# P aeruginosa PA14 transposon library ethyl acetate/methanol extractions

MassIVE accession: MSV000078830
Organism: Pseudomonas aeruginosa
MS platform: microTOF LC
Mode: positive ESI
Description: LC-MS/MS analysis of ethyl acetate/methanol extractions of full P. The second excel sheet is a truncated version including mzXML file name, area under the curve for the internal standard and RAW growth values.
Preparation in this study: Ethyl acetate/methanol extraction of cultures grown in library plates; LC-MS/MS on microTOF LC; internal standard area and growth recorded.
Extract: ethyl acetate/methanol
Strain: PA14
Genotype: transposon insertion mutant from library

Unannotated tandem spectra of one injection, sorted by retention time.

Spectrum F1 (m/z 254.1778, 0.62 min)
195.115|100.0,
194.132|19.1,
167.121|17.2,
125.074|12.3,
196.118|11.3,
98.064|6.2,
225.155|5.9,
168.120|5.1,
234.173|4.7,
234.954|4.3,
189.073|4.0,
166.060|3.9,
224.158|3.9,
119.054|3.7,
164.106|3.3

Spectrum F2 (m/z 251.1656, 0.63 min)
195.115|100.0,
167.121|17.7,
178.130|17.1,
110.070|10.3,
166.134|9.8,
115.089|8.2,
70.069|7.9,
95.057|7.6,
100.078|6.8,
220.102|6.5,
153.099|5.7,
148.055|5.4,
223.157|5.4

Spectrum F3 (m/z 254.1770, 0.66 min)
195.115|100.0,
167.123|27.2,
98.062|19.8,
196.118|14.9,
154.079|8.7,
194.135|7.8,
237.132|5.7,
251.149|5.0,
252.150|4.3,
125.077|3.8,
103.052|3.3,
168.111|3.1,
179.146|3.0,
214.166|2.7,
212.143|2.4

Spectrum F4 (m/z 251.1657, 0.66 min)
195.115|100.0,
167.116|21.6,
110.061|12.6,
93.044|11.2,
83.051|10.1,
204.156|10.1,
136.070|8.9,
166.060|8.3,
122.078|8.0,
125.068|7.8,
194.128|7.5,
154.079|6.9,
178.140|6.6,
223.154|6.3,
233.140|5.5

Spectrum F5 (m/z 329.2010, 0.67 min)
120.084|100.0,
166.088|19.2,
213.119|12.3,
107.050|9.7,
121.087|8.3,
72.078|8.1,
161.071|8.1,
232.061|8.1,
245.185|6.9,
169.129|6.7,
195.053|6.0,
84.088|5.8,
264.172|5.8,
142.090|5.3,
230.114|5.3,
155.077|4.9,
167.096|4.9

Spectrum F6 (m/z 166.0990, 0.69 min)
103.056|100.0,
120.084|79.4,
77.040|20.3,
104.060|15.2,
91.056|15.0,
105.048|12.2,
93.071|12.1,
95.052|10.2,
119.076|7.6,
121.084|7.3,
79.055|5.2,
102.047|3.8,
122.092|2.8,
92.059|2.5,
118.070|2.2

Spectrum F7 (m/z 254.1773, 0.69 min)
195.115|100.0,
167.120|19.6,
194.130|15.4,
196.119|15.3,
125.071|13.6,
122.099|8.4,
154.079|8.1,
77.042|5.2,
150.102|5.2,
212.138|4.3,
98.065|3.9,
99.074|3.9,
95.086|3.8,
197.115|3.6,
153.068|3.0,
166.158|3.0,
138.122|2.9,
166.084|2.9

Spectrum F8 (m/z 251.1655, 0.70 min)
195.114|100.0,
167.121|20.8,
110.075|12.2,
166.093|8.6,
82.049|7.1,
98.062|6.9,
152.092|6.9,
165.071|6.7,
194.048|6.7,
93.045|6.3,
125.068|5.7,
97.079|5.5,
212.147|5.0,
178.140|4.0,
234.124|4.0

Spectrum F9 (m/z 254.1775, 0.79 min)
195.116|100.0,
167.120|18.2,
125.069|13.7,
196.122|11.5,
194.129|11.0,
98.064|10.3,
70.069|9.7,
168.128|7.2,
122.096|6.9,
154.079|5.9,
221.115|5.4,
166.142|3.8,
112.090|3.6,
237.138|3.1,
193.108|2.7,
194.989|2.4,
110.072|2.3

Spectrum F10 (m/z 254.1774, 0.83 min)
195.114|100.0,
167.119|32.7,
125.075|17.1,
196.118|15.0,
98.061|9.1,
177.095|4.8,
126.086|4.4,
137.105|4.4,
122.099|4.2,
99.067|3.9,
200.033|3.7,
166.133|3.6,
110.078|3.3,
192.117|3.3,
223.081|3.2,
153.067|3.1,
194.133|2.9,
97.079|2.8

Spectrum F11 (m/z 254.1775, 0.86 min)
195.112|100.0,
167.121|29.2,
196.117|18.2,
98.062|15.4,
125.077|11.6,
154.077|9.6,
70.067|9.5,
194.130|8.2,
114.843|4.7,
197.123|4.7,
198.126|4.4,
88.073|4.2,
123.108|4.2,
122.091|4.1,
108.081|3.7,
126.074|3.7,
170.050|3.7,
169.129|3.5

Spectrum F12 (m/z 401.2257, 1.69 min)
302.138|100.0,
70.067|38.2,
155.083|23.3,
148.066|22.7,
146.061|17.4,
127.089|17.1,
130.056|16.0,
169.140|12.8,
303.134|11.0,
284.127|9.9,
73.083|9.4,
266.082|8.6,
229.122|8.3,
341.195|8.3,
170.051|8.0,
206.092|8.0,
187.080|7.8,
156.079|7.2

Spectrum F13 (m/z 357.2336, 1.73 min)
244.132|100.0,
147.078|54.6,
227.101|15.4,
130.050|12.0,
245.134|12.0,
211.138|7.9,
185.167|7.1,
228.111|5.4,
86.099|5.1,
247.135|5.0,
183.151|4.9,
188.067|4.3,
248.068|4.3,
184.140|4.1,
185.109|4.1,
213.123|4.1,
148.078|4.0,
155.085|3.9

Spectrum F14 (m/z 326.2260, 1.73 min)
213.125|100.0,
86.098|25.9,
70.066|19.3,
214.130|14.0,
183.150|13.2,
190.030|9.2,
172.043|8.6,
244.168|7.9,
278.130|6.8,
83.062|6.5,
116.072|6.2,
211.168|5.7,
202.085|5.1,
233.024|4.8,
210.128|4.6,
71.070|4.5,
229.158|4.1,
127.064|3.8

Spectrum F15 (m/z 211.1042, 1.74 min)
168.072|100.0,
196.064|71.2,
183.093|46.3,
169.074|20.5,
184.099|18.5,
166.060|12.8,
197.070|12.5,
207.118|11.2,
137.053|10.9,
70.063|10.2,
110.074|10.2,
150.008|10.2,
182.079|9.3,
185.081|8.9,
156.071|8.6,
124.015|7.3,
181.079|7.3

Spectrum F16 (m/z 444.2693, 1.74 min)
215.143|100.0,
230.117|54.4,
140.069|51.8,
184.109|44.1,
185.092|40.8,
212.101|21.1,
213.096|20.9,
244.131|19.9,
197.124|14.9,
246.124|13.4,
157.099|12.7,
231.124|11.7,
70.064|11.0,
233.072|9.4,
181.105|8.9,
185.162|8.6,
168.070|8.4,
141.079|7.9

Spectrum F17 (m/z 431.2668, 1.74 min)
188.073|100.0,
217.120|93.4,
146.061|28.0,
70.063|16.9,
274.148|12.1,
86.097|11.5,
332.151|11.1,
144.077|10.7,
171.111|9.9,
205.098|9.9,
142.125|8.9,
218.121|8.9,
275.130|8.9,
170.056|8.5,
118.066|8.1,
235.113|8.1,
186.114|7.7,
189.078|7.5

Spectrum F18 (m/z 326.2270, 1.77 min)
213.126|100.0,
214.131|17.0,
116.073|16.2,
70.064|12.4,
86.098|9.6,
146.022|5.2,
117.081|4.7,
286.116|4.6,
287.055|4.4,
184.154|4.3,
183.152|3.7,
309.182|3.7,
176.122|3.5,
255.094|3.5,
213.002|3.4,
229.158|3.4,
241.031|3.4,
245.115|3.4

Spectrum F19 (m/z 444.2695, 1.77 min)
230.113|100.0,
215.143|96.0,
184.111|49.9,
140.074|26.0,
167.081|25.0,
216.146|24.1,
147.076|20.1,
86.098|17.6,
213.096|16.0,
188.081|15.0,
212.105|14.6,
185.097|12.4,
244.132|11.8,
70.066|11.2,
186.096|10.8,
231.118|10.8,
264.141|10.7,
382.211|10.7

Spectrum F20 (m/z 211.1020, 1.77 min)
168.072|100.0,
196.066|40.3,
183.096|25.2,
169.073|18.9,
184.093|8.9,
197.070|8.6,
110.076|5.6,
195.071|4.7,
83.062|4.3,
137.068|4.1,
81.047|3.9,
167.072|3.9,
78.046|3.8,
107.063|3.5,
193.082|3.5,
130.063|3.4,
129.069|3.3,
198.073|3.3

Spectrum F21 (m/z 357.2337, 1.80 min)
244.131|100.0,
147.082|26.5,
245.130|16.7,
130.052|15.7,
70.068|13.4,
188.073|12.2,
84.049|6.9,
209.786|5.3,
227.107|5.1,
136.100|4.9,
148.072|4.9,
86.099|4.8,
167.088|4.8,
246.144|4.8,
289.067|4.7,
171.116|4.4,
85.067|4.2,
254.158|4.0

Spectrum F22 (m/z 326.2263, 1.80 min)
213.125|100.0,
214.126|17.8,
116.069|11.9,
70.068|8.6,
172.049|5.0,
195.115|4.7,
86.101|4.5,
229.158|4.2,
190.038|4.1,
126.089|3.8,
146.028|3.7,
183.156|3.5,
155.054|3.4,
180.077|3.4,
235.110|3.0,
167.160|2.9,
216.064|2.9,
305.718|2.9

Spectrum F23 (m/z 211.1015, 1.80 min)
168.071|100.0,
196.066|61.0,
183.092|33.7,
169.072|16.4,
197.068|13.0,
140.049|8.9,
141.059|6.7,
170.076|4.7,
128.050|4.1,
154.079|4.1,
93.046|4.0,
207.127|4.0,
143.064|3.9,
110.072|3.8,
193.082|3.8,
114.052|3.7,
181.090|3.6,
204.147|3.5

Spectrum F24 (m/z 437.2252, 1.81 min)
203.106|100.0,
136.078|48.4,
207.112|22.8,
188.072|14.3,
235.110|9.5,
204.114|8.8,
166.019|8.3,
146.063|7.7,
189.079|7.5,
201.126|7.0,
116.073|6.4,
169.138|6.2,
349.128|6.2,
281.135|6.1,
141.104|5.9,
261.053|5.9,
144.080|5.5,
181.113|5.5

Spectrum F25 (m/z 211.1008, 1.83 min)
168.070|100.0,
183.093|53.0,
196.066|42.9,
169.074|19.3,
197.069|9.0,
182.081|6.4,
140.054|5.2,
181.076|4.9,
167.070|3.2,
184.084|3.2,
195.079|3.2,
200.052|3.2,
154.079|2.8,
119.054|2.6,
171.091|2.6,
142.060|2.5,
207.136|2.5,
106.070|2.4

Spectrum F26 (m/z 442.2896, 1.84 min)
230.116|100.0,
213.093|14.3,
231.116|11.8,
86.098|10.8,
244.130|10.3,
133.062|7.0,
185.168|5.0,
227.107|4.6,
229.151|4.3,
70.069|3.2,
213.163|3.2,
329.180|3.0,
211.145|2.2,
188.074|2.2,
394.381|2.2,
245.109|2.1,
131.054|2.1

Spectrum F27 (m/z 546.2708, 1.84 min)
332.145|100.0,
235.094|45.4,
185.093|39.7,
187.110|28.5,
157.100|14.8,
215.134|11.9,
314.134|10.3,
230.119|8.3,
333.147|8.2,
203.111|7.1,
199.102|6.0,
217.086|5.6,
186.094|4.9,
195.079|4.3,
245.080|4.1,
472.902|4.0,
70.066|3.5,
194.115|3.2

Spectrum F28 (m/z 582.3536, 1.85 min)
215.141|100.0,
129.104|71.5,
240.131|48.7,
368.195|26.2,
343.235|17.5,
351.166|17.5,
465.240|11.9,
226.157|10.0,
195.113|9.6,
254.147|8.8,
565.308|8.8,
227.150|7.4,
201.126|7.1,
325.227|6.6,
145.092|6.4,
183.143|6.4,
244.088|6.1,
352.163|6.1

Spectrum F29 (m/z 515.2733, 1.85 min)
302.136|100.0,
155.086|17.1,
186.124|15.7,
141.102|15.2,
303.139|13.9,
169.098|13.0,
127.087|11.3,
284.129|10.1,
205.083|9.2,
70.069|8.4,
181.070|6.6,
197.129|6.2,
216.139|6.2,
267.070|5.8,
350.201|5.6,
185.072|4.9,
200.061|4.8,
203.110|4.8

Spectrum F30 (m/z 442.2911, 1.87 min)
230.116|100.0,
213.090|18.7,
185.166|16.7,
244.130|11.9,
86.097|9.6,
231.118|6.8,
70.068|5.6,
147.078|4.9,
214.090|3.8,
133.065|2.9,
233.072|2.9,
232.118|2.6,
173.134|2.5,
329.184|2.4,
197.131|2.3
